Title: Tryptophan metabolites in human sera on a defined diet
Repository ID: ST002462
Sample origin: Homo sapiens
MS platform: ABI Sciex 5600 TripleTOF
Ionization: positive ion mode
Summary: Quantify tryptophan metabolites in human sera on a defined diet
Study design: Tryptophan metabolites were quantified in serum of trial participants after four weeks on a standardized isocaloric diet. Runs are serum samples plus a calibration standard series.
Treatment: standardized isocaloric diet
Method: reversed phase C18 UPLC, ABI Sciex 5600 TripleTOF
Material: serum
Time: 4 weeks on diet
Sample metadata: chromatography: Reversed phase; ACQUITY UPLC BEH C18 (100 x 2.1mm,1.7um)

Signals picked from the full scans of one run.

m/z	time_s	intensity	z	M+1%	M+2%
188.090	237	2.3e3	-	-	-
263.169	242	1.7e3	-	-	-
114.102	242	1.1e3	-	-	-
169.103	246	5.2e3	-	-	-
227.114	246	4.4e3	-	-	-
151.090	246	3.2e3	-	-	-
123.091	246	3.2e3	1	13	-
258.048	246	1.9e3	-	-	-
187.116	246	1.4e3	-	-	-
197.148	267	1.9e3	-	-	-
195.108	269	2.0e4	-	-	-
275.174	278	1.2e4	-	-	-
211.118	281	1.3e3	-	-	-
153.106	281	1.2e3	-	-	-
213.134	281	9.7e2	-	-	-
130.978	283	2.2e3	1	9	-
171.120	283	1.0e3	-	-	-
144.116	283	1.0e3	-	-	-
105.042	288	6.6e3	-	-	-
217.131	288	5.6e3	-	-	-
257.129	288	4.8e3	-	-	-
180.084	288	3.7e3	-	-	-
287.134	295	2.5e3	-	-	-
265.149	297	4.4e3	-	-	-
130.062	297	1.2e3	-	-	-
169.103	299	1.3e3	1	21	-
187.116	306	4.3e3	-	-	-
227.114	306	3.3e3	-	-	-
146.074	306	1.2e3	-	-	-
314.195	308	9.0e3	-	-	-
120.091	308	1.8e3	-	-	-
195.102	311	1.3e4	-	-	-
187.116	315	2.4e3	-	-	-
209.102	324	1.2e4	-	-	-
231.149	324	3.7e3	-	-	-
123.092	324	3.2e3	1	13	-
169.104	324	2.9e3	-	-	-
286.048	324	1.8e3	-	-	-
258.049	324	1.8e3	-	-	-
114.101	324	1.6e3	-	-	-
141.105	324	1.5e3	-	-	-
95.093	324	1.4e3	-	-	-
151.091	324	1.4e3	-	-	-
289.197	324	1.4e3	-	-	-
153.107	327	1.0e3	-	-	-
227.153	334	1.1e4	1	20	-
285.164	334	8.0e3	1	21	-
245.166	334	4.0e3	-	-	-
316.098	334	2.8e3	-	-	-
169.104	334	1.6e3	-	-	-
170.134	336	3.7e3	-	-	-
210.133	336	2.4e3	-	-	-
152.122	336	9.4e2	-	-	-
211.167	347	2.0e3	-	-	-
333.227	354	1.5e3	-	-	-
156.154	357	1.7e3	-	-	-
120.091	357	1.1e3	-	-	-
194.136	363	3.8e3	1	11	-
155.122	363	1.9e3	-	-	-
352.355	363	9.5e2	-	-	-
199.165	368	8.8e3	-	-	-
172.151	368	3.7e3	-	-	-
182.136	368	2.0e3	-	-	-
201.134	370	4.6e3	-	-	-
241.132	370	4.0e3	1	25	-
286.235	377	9.2e3	1	18	-
188.090	380	1.0e3	-	-	-
299.174	384	1.2e3	-	-	-
197.138	386	1.2e3	-	-	-
241.132	393	8.3e3	-	-	-
201.134	393	3.8e3	-	-	-
303.210	396	3.8e3	-	-	-
285.164	396	1.1e3	-	-	-
239.118	403	2.0e3	-	-	-
299.180	405	6.3e3	-	-	-
173.099	405	1.7e3	-	-	-
153.039	405	1.6e3	-	-	-
155.086	405	1.4e3	-	-	-
146.074	405	1.1e3	-	-	-
347.246	405	9.9e2	-	-	-
223.119	407	1.0e3	-	-	-
184.153	412	2.2e3	-	-	-
310.238	421	1.7e3	1	8	-
300.180	421	1.3e3	-	-	-
334.209	421	1.1e3	-	-	-
352.355	421	9.9e2	1	39	-
241.095	421	9.2e2	-	-	-
98.969	421	9.2e2	-	-	-
96.969	423	3.2e3	-	-	-
112.966	423	1.9e3	-	-	-
89.947	423	1.1e3	-	-	-
158.977	426	3.0e3	-	-	-
273.199	426	1.2e3	-	-	-
117.945	426	1.1e3	-	-	-
145.944	426	9.1e2	-	-	-
180.115	432	4.6e3	-	-	-
233.003	435	1.1e3	-	-	-
132.057	435	1.1e3	-	-	-
176.089	437	5.4e3	-	-	-
130.077	437	4.6e3	-	-	-
301.155	437	2.6e3	-	-	-
302.139	437	1.9e3	-	-	-
255.188	437	1.3e3	-	-	-
185.135	439	3.6e3	1	10	-
271.186	442	2.1e3	1	16	-
311.184	442	1.9e3	-	-	-
313.198	446	8.3e3	1	29	-
171.119	446	6.8e3	-	-	-
211.117	446	5.8e3	1	15	-
125.107	446	5.1e3	-	-	-
283.083	446	4.4e3	1	25	-
273.200	446	3.8e3	-	-	-
169.103	446	2.3e3	-	-	-
157.101	446	1.4e3	-	-	-
195.119	446	1.3e3	-	-	-
344.133	446	1.1e3	-	-	-
255.150	451	2.9e4	1	17	-
215.151	451	2.0e4	1	17	-
233.165	451	6.1e3	-	-	-
327.116	451	3.9e3	-	-	-
129.067	451	3.7e3	-	-	-
197.138	451	1.7e3	1	12	-
271.122	451	1.4e3	-	-	-
278.229	451	1.2e3	-	-	-
362.147	451	1.1e3	-	-	-
111.054	451	1.0e3	-	-	-
186.169	451	9.9e2	-	-	-
310.239	453	2.5e3	1	25	8
273.201	460	4.1e4	1	24	-
313.199	460	3.4e4	1	23	-
344.134	460	9.0e3	-	-	-
169.103	460	3.1e3	-	-	-
123.092	460	1.3e3	-	-	-
195.120	462	2.2e3	-	-	-
361.264	462	1.1e3	-	-	-
109.111	462	9.3e2	-	-	-
299.182	469	1.9e3	-	-	-
259.184	472	1.5e3	1	21	-
139.125	474	1.6e3	-	-	-
333.184	478	3.5e4	-	-	-
367.185	483	2.2e4	-	-	-
405.297	483	1.2e3	1	21	-
195.120	483	1.2e3	-	-	-
237.137	495	1.6e3	-	-	-
197.137	495	1.2e3	-	-	-
227.153	495	9.5e2	1	15	-
287.220	497	1.1e3	-	-	-
269.207	497	9.6e2	-	-	-
139.125	501	4.1e3	-	-	-
299.174	501	1.5e3	1	34	-
121.112	501	9.7e2	-	-	-
333.184	508	1.7e4	1	28	-
271.184	508	1.4e3	-	-	-
367.185	511	6.3e3	1	27	9
299.174	513	1.6e3	-	-	-
327.217	515	2.7e3	-	-	-
341.133	515	1.1e3	1	36	-
130.077	518	1.4e3	-	-	-
229.168	520	1.3e5	-	-	-
269.166	520	1.1e5	1	19	-
230.171	520	6.1e4	1	9	-
171.119	520	1.8e4	1	8	-
247.182	520	1.7e4	1	10	-
300.101	520	8.9e3	1	16	-
125.107	520	8.6e3	-	-	-
211.156	520	3.1e3	1	12	-
228.448	520	2.3e3	-	-	-
303.109	520	1.7e3	-	-	-
273.201	520	1.4e3	1	15	-
153.106	520	1.1e3	-	-	-
200.186	524	1.3e3	-	-	-
185.136	527	1.0e3	-	-	-
229.168	529	1.1e5	1	23	-
269.166	529	8.8e4	1	19	-
300.101	529	1.2e4	1	17	-
171.119	529	1.1e4	-	-	-
247.182	529	7.8e3	-	-	-
125.107	529	5.1e3	-	-	-
285.139	529	2.2e3	-	-	-
303.110	529	2.2e3	-	-	-
341.134	529	1.5e3	-	-	-
211.155	529	1.5e3	-	-	-
97.109	529	1.5e3	-	-	-
291.152	529	1.4e3	-	-	-
295.186	529	1.0e3	-	-	-
464.250	531	9.1e2	-	-	-
315.216	534	1.1e3	-	-	-
314.270	538	1.1e3	1	22	-
96.969	541	2.5e3	1	15	32
158.977	541	2.2e3	-	-	-
130.979	541	1.5e3	-	-	-
222.172	543	3.1e3	1	19	-
200.186	543	2.1e3	1	15	-
183.157	543	9.4e2	1	19	-
283.224	552	1.5e3	-	-	-
341.235	552	1.4e3	-	-	-
295.186	561	2.3e3	1	23	-
273.201	561	1.0e3	-	-	-
223.119	564	1.2e4	1	15	-
201.134	564	3.4e3	-	-	-
115.049	566	1.4e3	-	-	-
283.184	582	1.9e4	1	22	-
243.186	582	1.5e4	-	-	-
261.199	582	8.1e3	-	-	-
157.102	582	3.1e3	-	-	-
225.173	582	1.2e3	-	-	-
328.287	584	3.1e3	-	-	-
288.223	584	2.8e3	-	-	-
315.171	584	2.0e3	-	-	-
358.151	584	1.5e3	1	22	-
329.291	584	1.2e3	-	-	-
316.286	591	8.6e3	-	-	-
243.187	593	1.5e4	-	-	-
327.217	593	1.4e4	1	33	9
283.185	593	1.2e4	1	26	-
287.219	593	1.2e4	1	28	7
244.190	593	4.6e3	-	-	-
314.119	593	4.0e3	-	-	-
350.295	593	2.3e3	1	21	-
229.169	593	2.2e3	1	15	-
261.199	593	1.6e3	-	-	-
112.966	593	1.4e3	-	-	-
139.125	593	9.1e2	-	-	-
214.204	596	9.9e2	-	-	-
225.134	600	9.1e3	-	-	-
185.136	600	5.8e3	-	-	-
125.108	600	3.0e3	-	-	-
315.171	600	2.1e3	-	-	-
153.106	600	1.1e3	-	-	-
223.194	603	9.1e2	-	-	-
327.218	619	1.4e3	-	-	-
295.187	621	9.8e2	1	26	-
255.188	621	9.3e2	1	20	-
237.137	623	5.8e3	-	-	-
215.152	623	3.5e3	-	-	-
316.175	623	1.2e3	-	-	-
60.048	623	9.5e2	-	-	-
236.189	626	5.2e3	1	18	-
214.204	626	4.3e3	1	17	-
197.175	626	1.2e3	-	-	-
226.206	628	4.8e3	-	-	-
68.016	628	1.2e3	-	-	-
355.253	635	1.4e3	-	-	-
341.234	642	1.6e3	-	-	-
427.247	644	5.3e3	-	-	-
387.249	644	3.7e3	-	-	-
274.306	644	2.0e3	-	-	-
342.305	644	1.5e3	1	24	-
257.202	649	1.6e5	-	-	-
297.201	649	1.5e5	1	32	-
258.207	649	5.9e4	-	-	-
171.119	649	2.0e4	-	-	-
239.190	649	6.3e3	-	-	-
125.107	649	4.9e3	-	-	-
313.176	649	4.0e3	-	-	-
221.177	649	1.6e3	-	-	-
97.109	649	1.4e3	-	-	-
275.217	651	6.8e4	-	-	-
328.136	651	8.7e3	-	-	-
320.281	651	5.4e3	-	-	-
315.172	656	4.7e3	-	-	-
223.122	656	2.2e3	-	-	-
181.105	656	2.2e3	-	-	-
341.235	660	3.0e3	-	-	-
246.180	660	2.1e3	-	-	-
215.151	660	1.9e3	-	-	-
342.305	660	1.8e3	-	-	-
279.191	660	1.3e3	-	-	-
301.236	660	1.3e3	1	25	-
257.204	665	3.0e4	1	17	-
297.202	665	2.7e4	1	18	-
355.216	665	4.4e3	-	-	-
275.218	665	2.0e3	-	-	-
199.154	665	1.2e3	-	-	-
355.305	665	1.0e3	-	-	-
283.185	669	4.0e3	-	-	-
441.264	669	2.1e3	-	-	-
336.291	669	1.7e3	-	-	-
243.186	669	1.4e3	-	-	-
357.322	674	1.3e3	-	-	-
242.311	674	1.2e3	-	-	-
389.299	679	1.2e3	1	22	-
345.266	679	9.0e2	-	-	-
96.969	681	1.9e3	-	-	-
158.977	681	1.7e3	-	-	-
112.966	681	1.6e3	-	-	-
229.169	681	1.2e3	-	-	-
130.978	681	1.1e3	-	-	-
299.175	681	9.3e2	-	-	-
310.275	683	1.3e3	-	-	-
311.183	688	1.5e3	-	-	-
296.294	688	1.0e3	-	-	-
441.265	692	7.0e3	1	21	-
485.297	692	3.8e3	1	23	-
401.267	692	2.3e3	1	29	14
445.299	692	2.2e3	-	-	-
255.240	692	1.1e3	-	-	-
356.323	695	2.7e3	-	-	-
336.292	695	1.8e3	-	-	-
158.170	697	2.4e3	-	-	-
429.302	697	1.4e3	-	-	-
250.206	702	8.4e3	1	17	-
228.221	702	7.9e3	1	14	-
310.274	702	1.7e3	-	-	-
441.301	702	1.5e3	-	-	-
211.192	702	1.3e3	1	17	-
193.179	702	9.4e2	-	-	-
229.169	704	4.5e3	1	20	-
251.155	704	1.2e3	-	-	-
355.251	706	6.1e4	1	23	4
315.253	706	4.0e4	1	21	3
386.185	706	1.8e3	-	-	-
257.204	706	1.7e3	-	-	-
333.266	706	1.0e3	-	-	-
336.290	708	2.5e3	-	-	-
296.293	708	1.6e3	-	-	-
369.233	708	1.1e3	-	-	-
383.251	708	9.2e2	-	-	-
469.299	711	6.1e3	-	-	-
429.300	711	4.6e3	-	-	-
257.100	711	2.0e3	-	-	-
499.312	711	9.2e2	-	-	-
311.220	713	4.1e4	-	-	-
271.222	713	2.8e4	-	-	-
145.136	713	3.0e3	-	-	-
185.136	713	1.1e3	-	-	-
211.155	718	1.5e3	-	-	-
251.154	718	1.3e3	-	-	-
455.282	722	1.3e4	1	24	5
415.284	722	4.9e3	1	25	7
336.291	722	3.0e3	1	24	-
352.288	722	9.7e2	-	-	-
483.316	727	1.2e4	1	29	-
443.319	727	9.9e3	1	30	-
441.302	727	1.2e3	-	-	-
481.300	727	1.2e3	-	-	-
411.249	729	6.2e3	-	-	-
257.203	729	1.5e3	1	17	-
370.341	731	1.0e4	-	-	-
276.225	731	1.3e3	-	-	-
394.343	731	1.1e3	-	-	-
359.283	731	1.0e3	-	-	-
455.319	731	9.8e2	-	-	-
425.305	734	3.7e3	1	24	-
461.333	734	3.3e3	-	-	-
245.106	734	2.4e3	-	-	-
389.324	736	3.1e3	-	-	-
403.316	736	2.2e3	1	27	8
149.038	736	1.1e3	-	-	-
367.341	736	9.1e2	-	-	-
369.269	741	6.1e3	-	-	-
397.268	741	4.8e3	1	18	-
254.240	741	2.7e3	-	-	-
294.238	741	2.0e3	-	-	-
357.270	741	2.0e3	-	-	-
437.268	743	1.3e3	-	-	-
464.342	743	1.0e3	-	-	-
350.273	743	9.4e2	-	-	-
229.169	745	3.8e4	-	-	-
469.300	745	5.7e3	1	31	-
334.275	745	4.1e3	-	-	-
251.154	745	3.8e3	-	-	-
255.241	745	2.1e3	-	-	-
294.276	745	1.6e3	-	-	-
373.319	745	1.1e3	-	-	-
353.236	745	1.0e3	-	-	-
264.224	750	2.7e3	-	-	-
242.239	750	2.3e3	-	-	-
172.187	750	2.1e3	-	-	-
325.237	754	5.3e4	-	-	-
285.239	754	4.4e4	-	-	-
338.307	754	1.7e3	-	-	-
430.305	754	1.5e3	1	18	-
276.225	754	1.5e3	-	-	-
347.223	754	1.3e3	-	-	-
281.205	754	1.1e3	-	-	-
286.176	759	2.5e4	-	-	-
277.212	759	1.7e3	-	-	-
483.318	766	6.4e3	1	36	-
443.319	766	6.1e3	1	27	-
378.287	766	4.7e3	1	36	-
311.220	766	4.6e3	-	-	-
229.169	766	3.2e3	-	-	-
417.299	766	3.0e3	1	36	9
411.286	766	2.5e3	-	-	-
265.172	766	1.7e3	-	-	-
262.283	766	1.4e3	-	-	-
122.107	766	1.4e3	-	-	-
451.287	766	1.3e3	-	-	-
54.012	768	2.1e4	-	-	-
371.288	768	2.5e3	-	-	-
309.166	768	1.4e3	-	-	-
241.207	768	1.4e3	-	-	-
424.395	771	1.3e4	-	-	-
385.294	771	7.2e3	-	-	-
257.204	771	2.7e3	-	-	-
463.290	773	6.5e4	1	26	-
461.365	773	2.4e3	1	33	-
356.396	775	2.8e3	1	28	-
417.335	775	2.7e3	1	32	-
